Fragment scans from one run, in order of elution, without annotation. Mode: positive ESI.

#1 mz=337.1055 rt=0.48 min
59.062 (5), 94.931 (2), 112.899 (5), 114.894 (2), 136.937 (4), 136.978 (2), 138.939 (7), 140.937 (3), 176.878 (4), 178.874 (3), 236.910 (3), 238.912 (7), 255.101 (4), 255.151 (2), 262.749 (3), 292.884 (3), 319.201 (3), 337.109 (100)

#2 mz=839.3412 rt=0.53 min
425.135 (45), 453.166 (100), 839.340 (13)

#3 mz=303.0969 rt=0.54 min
94.929 (4), 122.924 (4), 136.940 (14), 138.940 (21), 143.069 (2), 157.092 (5), 160.891 (4), 204.924 (9), 218.940 (5), 220.937 (7), 221.029 (7), 221.052 (3), 228.821 (5), 243.126 (3), 258.935 (13), 268.204 (9), 286.209 (3), 303.101 (100)

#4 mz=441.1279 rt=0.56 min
119.086 (5), 239.147 (3), 253.099 (2), 283.049 (1), 381.130 (1), 381.256 (1), 406.306 (1), 423.261 (1), 424.140 (2), 424.274 (2), 424.342 (2), 441.132 (100)

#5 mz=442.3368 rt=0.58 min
133.084 (15), 155.006 (3), 177.114 (4), 187.167 (4), 327.205 (7), 327.284 (19), 361.311 (8), 363.295 (7), 405.958 (32), 407.258 (15), 407.280 (4), 407.321 (15), 425.316 (79), 442.338 (100)

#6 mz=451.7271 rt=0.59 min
149.127 (7), 185.135 (14), 231.123 (32), 323.277 (14), 323.289 (29), 327.242 (10), 391.985 (42), 415.309 (87), 416.321 (98), 416.338 (33), 417.281 (44), 417.328 (44), 433.325 (22), 434.318 (81), 434.337 (33), 435.310 (100)

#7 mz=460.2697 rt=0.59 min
74.096 (1), 107.088 (1), 119.086 (13), 129.053 (1), 135.079 (3), 281.132 (1), 295.120 (1), 415.208 (17), 443.206 (8), 460.269 (100)

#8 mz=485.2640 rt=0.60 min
71.062 (27), 133.091 (1), 283.182 (2), 417.224 (1), 425.137 (4), 450.327 (1), 450.353 (1), 467.309 (2), 467.356 (1), 468.374 (1), 485.263 (100)

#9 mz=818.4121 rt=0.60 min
119.085 (9), 281.138 (5), 387.181 (27), 404.207 (17), 415.212 (100), 432.239 (58), 818.409 (43)

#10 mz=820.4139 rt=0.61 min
119.085 (13), 120.089 (6), 281.140 (7), 387.182 (20), 388.183 (18), 389.187 (16), 404.205 (10), 405.210 (20), 405.957 (15), 406.221 (14), 415.213 (51), 416.217 (98), 417.218 (66), 432.238 (36), 433.241 (55), 434.241 (39), 453.174 (11), 820.413 (100)

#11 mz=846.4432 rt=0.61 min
119.086 (12), 135.080 (4), 281.138 (9), 415.211 (100), 432.237 (54), 846.442 (24)

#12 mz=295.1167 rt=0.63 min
81.073 (8), 97.026 (8), 97.070 (9), 105.071 (17), 109.101 (8), 119.084 (6), 127.040 (11), 133.066 (100), 136.937 (8), 149.022 (27), 151.078 (14), 162.097 (14), 179.137 (9), 249.214 (8), 277.111 (18), 277.219 (78), 278.187 (15), 295.118 (77)

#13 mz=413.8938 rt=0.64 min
88.113 (37), 119.088 (100), 133.066 (8), 171.113 (34), 263.116 (11), 267.125 (21), 353.017 (49), 353.043 (49), 379.280 (51), 397.313 (26)

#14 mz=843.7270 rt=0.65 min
413.195 (6), 415.212 (18), 428.137 (9), 429.165 (8), 429.226 (5), 429.253 (8), 433.250 (5), 437.188 (6), 453.166 (100), 454.152 (9), 454.177 (7), 455.168 (41), 456.169 (27), 457.164 (29)

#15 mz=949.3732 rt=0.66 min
453.167 (100), 475.147 (4), 535.169 (33), 867.370 (7), 889.350 (12), 949.376 (39)

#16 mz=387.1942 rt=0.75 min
175.014 (35), 231.077 (7), 275.067 (10), 314.122 (12), 331.130 (90), 370.187 (16), 387.194 (100)

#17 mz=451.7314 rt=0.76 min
98.985 (10), 208.950 (6), 210.950 (11), 320.920 (12), 322.915 (15), 387.321 (6), 398.288 (4), 433.336 (14), 434.883 (100)

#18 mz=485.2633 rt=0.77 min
71.061 (27), 279.229 (2), 291.222 (1), 404.370 (1), 425.126 (1), 431.350 (2), 432.354 (6), 449.363 (3), 450.366 (4), 467.368 (3), 468.366 (7), 485.266 (100)

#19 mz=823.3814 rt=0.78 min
409.170 (25), 437.194 (100), 453.168 (8), 455.169 (8), 823.375 (68)

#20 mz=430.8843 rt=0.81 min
98.984 (21), 133.064 (30), 134.069 (11), 208.953 (16), 210.949 (9), 263.123 (9), 264.133 (21), 279.124 (18), 280.125 (21), 297.137 (9), 318.923 (7), 320.921 (24), 377.288 (7), 395.292 (18), 396.198 (7), 414.201 (40), 415.207 (11), 430.889 (100)

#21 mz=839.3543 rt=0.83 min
425.144 (58), 453.168 (100), 454.170 (5), 455.169 (10), 839.354 (43)

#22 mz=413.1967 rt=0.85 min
115.076 (11), 119.087 (5), 129.053 (6), 133.065 (90), 135.079 (4), 151.072 (4), 263.125 (25), 279.124 (63), 395.184 (10), 395.198 (4), 395.294 (4), 413.197 (100)

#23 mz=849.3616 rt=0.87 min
416.214 (5), 417.216 (5), 435.160 (100), 437.193 (20), 453.166 (19), 849.372 (24)

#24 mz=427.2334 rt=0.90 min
59.062 (17), 119.083 (3), 131.097 (1), 284.168 (1), 344.981 (1), 363.331 (3), 366.287 (1), 373.307 (1), 383.191 (1), 391.317 (2), 391.339 (2), 409.305 (1), 409.322 (1), 410.308 (2), 410.332 (4), 427.236 (100)

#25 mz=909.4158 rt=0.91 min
453.169 (14), 495.215 (100), 909.420 (24)

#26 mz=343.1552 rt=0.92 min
105.035 (23), 163.075 (100), 302.143 (10)

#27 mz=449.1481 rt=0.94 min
147.120 (4), 260.991 (6), 337.024 (43), 387.321 (4), 389.357 (7), 393.086 (90), 413.335 (10), 431.360 (12), 449.150 (100)

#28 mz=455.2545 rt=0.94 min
59.063 (25), 455.252 (100)

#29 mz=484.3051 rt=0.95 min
88.113 (31), 279.229 (2), 327.203 (2), 385.350 (2), 387.328 (2), 389.346 (5), 403.358 (17), 413.343 (17), 431.354 (30), 449.365 (27), 467.372 (28), 484.307 (100)

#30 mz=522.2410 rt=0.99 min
337.025 (8), 393.085 (31), 449.146 (100), 505.219 (28), 522.245 (36)

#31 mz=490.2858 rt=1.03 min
104.106 (5), 146.983 (2), 285.247 (3), 387.177 (1), 431.221 (33), 455.251 (2), 472.337 (4), 473.378 (2), 490.290 (100)

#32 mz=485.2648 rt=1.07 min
71.062 (11), 88.113 (8), 89.061 (2), 133.084 (2), 327.200 (4), 328.208 (3), 390.352 (2), 396.331 (4), 404.358 (16), 414.345 (12), 422.366 (4), 431.368 (2), 432.354 (26), 449.351 (2), 450.367 (26), 467.379 (5), 468.376 (47), 485.269 (100)

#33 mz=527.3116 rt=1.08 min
59.063 (5), 71.061 (4), 249.182 (2), 250.187 (3), 268.192 (1), 386.272 (8), 407.140 (2), 456.346 (3), 467.175 (3), 467.203 (2), 469.317 (10), 471.126 (3), 474.367 (4), 492.381 (17), 509.325 (2), 510.269 (3), 510.392 (8), 527.314 (100)

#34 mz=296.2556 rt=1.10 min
149.023 (100), 205.085 (16), 279.160 (21), 296.256 (8)

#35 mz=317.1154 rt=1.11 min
82.079 (1), 95.087 (1), 98.974 (1), 246.232 (4), 256.968 (4), 264.238 (4), 281.249 (4), 282.252 (27), 300.214 (1), 300.260 (17), 302.183 (1), 317.115 (100)

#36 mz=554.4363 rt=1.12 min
211.211 (6), 223.167 (7), 279.237 (11), 343.261 (5), 371.293 (8), 389.327 (4), 389.351 (6), 391.275 (6), 403.348 (7), 409.304 (5), 465.360 (6), 481.167 (5), 483.408 (4), 501.394 (43), 519.403 (100), 537.414 (95), 554.430 (61)

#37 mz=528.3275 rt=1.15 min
59.060 (5), 88.112 (5), 89.063 (8), 133.087 (5), 177.117 (5), 221.133 (5), 349.310 (9), 351.248 (9), 371.232 (12), 387.267 (5), 405.365 (12), 429.363 (6), 451.383 (5), 457.367 (9), 475.371 (20), 493.385 (38), 511.395 (100), 528.331 (20)

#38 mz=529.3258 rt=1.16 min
59.063 (6), 88.115 (3), 89.061 (1), 133.087 (2), 160.115 (1), 177.114 (1), 316.251 (3), 388.270 (3), 440.361 (2), 456.278 (1), 469.198 (2), 470.197 (4), 476.384 (8), 494.360 (3), 494.393 (7), 494.411 (5), 512.398 (24), 529.328 (100)

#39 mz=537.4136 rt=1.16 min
293.229 (14), 333.279 (7), 341.265 (13), 389.349 (9), 393.084 (13), 450.140 (14), 450.160 (7), 465.378 (27), 466.371 (10), 484.396 (26), 501.390 (53), 502.400 (69), 519.372 (8), 519.397 (30), 519.417 (28), 520.237 (58), 520.415 (20), 537.408 (100)

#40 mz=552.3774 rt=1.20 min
184.072 (11), 476.314 (6), 494.322 (100), 552.374 (19)

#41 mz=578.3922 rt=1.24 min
184.073 (14), 502.325 (7), 520.340 (100), 578.393 (16)

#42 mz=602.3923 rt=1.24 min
184.073 (11), 526.331 (5), 544.341 (100), 602.391 (18)

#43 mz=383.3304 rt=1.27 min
81.070 (1), 105.073 (2), 107.050 (2), 133.066 (12), 151.069 (2), 159.084 (1), 159.111 (3), 175.116 (1), 231.100 (4), 233.131 (4), 249.114 (8), 301.139 (25), 347.304 (3), 348.229 (1), 365.319 (6), 383.331 (100)

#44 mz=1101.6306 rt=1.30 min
499.228 (1), 523.220 (2), 543.326 (1), 558.295 (11), 582.295 (14), 623.439 (1), 1101.631 (100)

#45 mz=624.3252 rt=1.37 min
104.107 (4), 461.204 (24), 483.249 (33), 503.192 (10), 542.321 (85), 564.240 (4), 564.307 (16), 571.438 (4), 624.322 (100)

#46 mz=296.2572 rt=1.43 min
149.023 (100), 205.086 (14), 279.159 (17)

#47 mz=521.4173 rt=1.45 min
104.107 (21), 105.111 (5), 124.999 (5), 184.073 (100), 185.075 (29), 503.333 (63)

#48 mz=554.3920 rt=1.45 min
184.073 (30), 478.331 (5), 496.340 (100), 554.393 (18)

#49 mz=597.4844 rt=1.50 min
59.063 (5), 184.073 (13), 496.340 (100), 497.348 (8), 535.294 (10)

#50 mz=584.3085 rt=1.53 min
104.107 (3), 184.073 (4), 421.232 (5), 496.340 (11), 497.346 (38), 524.334 (2), 525.240 (15), 549.445 (3), 567.450 (4), 584.311 (100)

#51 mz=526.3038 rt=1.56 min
86.095 (4), 104.107 (13), 184.075 (4), 262.074 (5), 313.271 (5), 385.258 (4), 459.236 (6), 459.249 (22), 468.331 (8), 475.223 (7), 491.363 (16), 491.386 (10), 508.325 (4), 508.393 (5), 509.402 (5), 509.427 (7), 518.318 (66), 526.300 (100)

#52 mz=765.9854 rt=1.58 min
459.249 (22), 518.321 (100), 519.319 (4), 765.984 (33)

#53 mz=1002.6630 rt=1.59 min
496.340 (7), 518.320 (4), 534.294 (2), 991.672 (26), 992.676 (2), 1002.658 (100)

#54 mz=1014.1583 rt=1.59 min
459.248 (24), 460.256 (8), 518.322 (100), 519.325 (52), 1014.157 (78)

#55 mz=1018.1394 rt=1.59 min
104.106 (1), 184.074 (4), 459.248 (1), 478.323 (1), 496.339 (7), 497.352 (1), 510.363 (1), 518.316 (1), 522.340 (3), 522.367 (2), 534.289 (1), 762.964 (1), 770.480 (1), 941.512 (1), 1014.616 (1), 1014.659 (1), 1016.366 (1), 1018.132 (100)

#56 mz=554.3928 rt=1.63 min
184.073 (12), 478.330 (8), 496.340 (100), 554.393 (14)

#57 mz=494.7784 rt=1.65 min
88.114 (72), 104.105 (62), 184.067 (62), 184.077 (40), 313.265 (27), 464.258 (66), 473.268 (99), 478.315 (100), 478.339 (100)

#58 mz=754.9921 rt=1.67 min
184.073 (5), 459.250 (20), 478.324 (6), 496.341 (81), 518.321 (100), 754.990 (76)

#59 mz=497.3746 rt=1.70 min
86.097 (4), 104.107 (23), 105.110 (7), 124.999 (7), 184.073 (100), 185.076 (33), 314.276 (8), 479.332 (65), 495.761 (4)

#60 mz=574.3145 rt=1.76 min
119.085 (22), 149.022 (34), 184.071 (6), 205.085 (26), 271.139 (5), 279.159 (87), 289.149 (5), 296.186 (5), 421.203 (21), 423.218 (16), 539.281 (4), 556.364 (8), 557.295 (100)

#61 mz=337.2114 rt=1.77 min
59.063 (100), 89.061 (6), 151.098 (25), 152.099 (11), 279.089 (11), 320.291 (10), 337.212 (56)

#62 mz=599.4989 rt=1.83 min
59.062 (10), 319.195 (86), 599.493 (100)

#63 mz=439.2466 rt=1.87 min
135.081 (5), 207.102 (5), 263.128 (4), 319.192 (100), 379.216 (21), 439.248 (56)

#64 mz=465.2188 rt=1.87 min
119.083 (8), 205.157 (6), 220.126 (32), 222.137 (6), 223.166 (14), 224.168 (10), 235.148 (100), 237.162 (22), 259.014 (7), 281.109 (19), 299.123 (7), 313.123 (6), 313.138 (9), 331.145 (54), 412.333 (9), 429.350 (11), 430.344 (11), 448.351 (35)

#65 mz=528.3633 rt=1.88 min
59.063 (2), 89.058 (2), 104.108 (2), 133.081 (2), 219.055 (2), 327.204 (3), 328.204 (7), 329.205 (7), 339.287 (4), 345.310 (2), 425.260 (3), 425.285 (2), 469.288 (38), 487.200 (15), 493.403 (4), 511.393 (2), 511.431 (2), 528.363 (100)

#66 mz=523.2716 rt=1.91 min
104.108 (22), 105.112 (5), 125.000 (7), 184.073 (100), 185.075 (30), 340.292 (5), 505.349 (66), 523.265 (16)

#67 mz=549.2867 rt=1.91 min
59.063 (34), 104.108 (24), 105.110 (10), 119.084 (18), 133.067 (5), 184.072 (66), 185.074 (18), 264.132 (7), 397.203 (6), 435.174 (8), 437.194 (11), 489.250 (9), 490.244 (100), 493.280 (6), 531.349 (12), 531.373 (27), 532.280 (77), 547.569 (5)

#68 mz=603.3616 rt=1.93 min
301.141 (30), 323.196 (6), 325.212 (100), 486.263 (4), 603.368 (63)

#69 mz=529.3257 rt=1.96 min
104.109 (4), 133.086 (2), 240.095 (2), 327.301 (2), 329.208 (5), 330.206 (3), 433.270 (1), 445.209 (2), 469.280 (1), 470.276 (4), 470.301 (2), 473.133 (13), 492.344 (5), 499.781 (2), 499.807 (3), 512.207 (2), 512.411 (1), 529.331 (100)

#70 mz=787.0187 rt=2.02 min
104.108 (4), 473.255 (17), 473.279 (8), 510.353 (9), 511.357 (5), 532.339 (100), 533.340 (14), 787.012 (43)

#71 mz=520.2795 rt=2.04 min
184.073 (7), 313.121 (17), 369.182 (5), 447.191 (37), 503.256 (100), 520.286 (12)

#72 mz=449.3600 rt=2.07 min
59.063 (9), 88.112 (3), 119.082 (3), 163.110 (2), 175.155 (4), 291.239 (4), 305.242 (4), 337.031 (6), 389.211 (6), 389.244 (6), 403.356 (21), 413.346 (45), 431.341 (6), 431.358 (31), 431.377 (8), 433.148 (35), 433.176 (5), 449.360 (100)

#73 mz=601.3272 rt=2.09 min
71.062 (14), 481.223 (1), 531.270 (1), 533.284 (1), 583.370 (1), 584.519 (1), 601.328 (100)

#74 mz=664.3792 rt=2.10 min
184.074 (4), 259.172 (4), 295.124 (5), 407.247 (4), 517.234 (9), 527.301 (4), 535.228 (11), 573.286 (4), 591.296 (4), 647.213 (3), 647.356 (73), 664.385 (100)

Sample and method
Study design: Plasma from patients in an intensive weight management clinic was profiled by untargeted metabolomics. Patients differed in glycemic status (normoglycemic, pre-diabetic, diabetic) and in the presence of neuropathy. The design supports comparing these groups.
This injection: method: reversed-phase LC-MS QTOF positive mode; run type: pooled QC
Data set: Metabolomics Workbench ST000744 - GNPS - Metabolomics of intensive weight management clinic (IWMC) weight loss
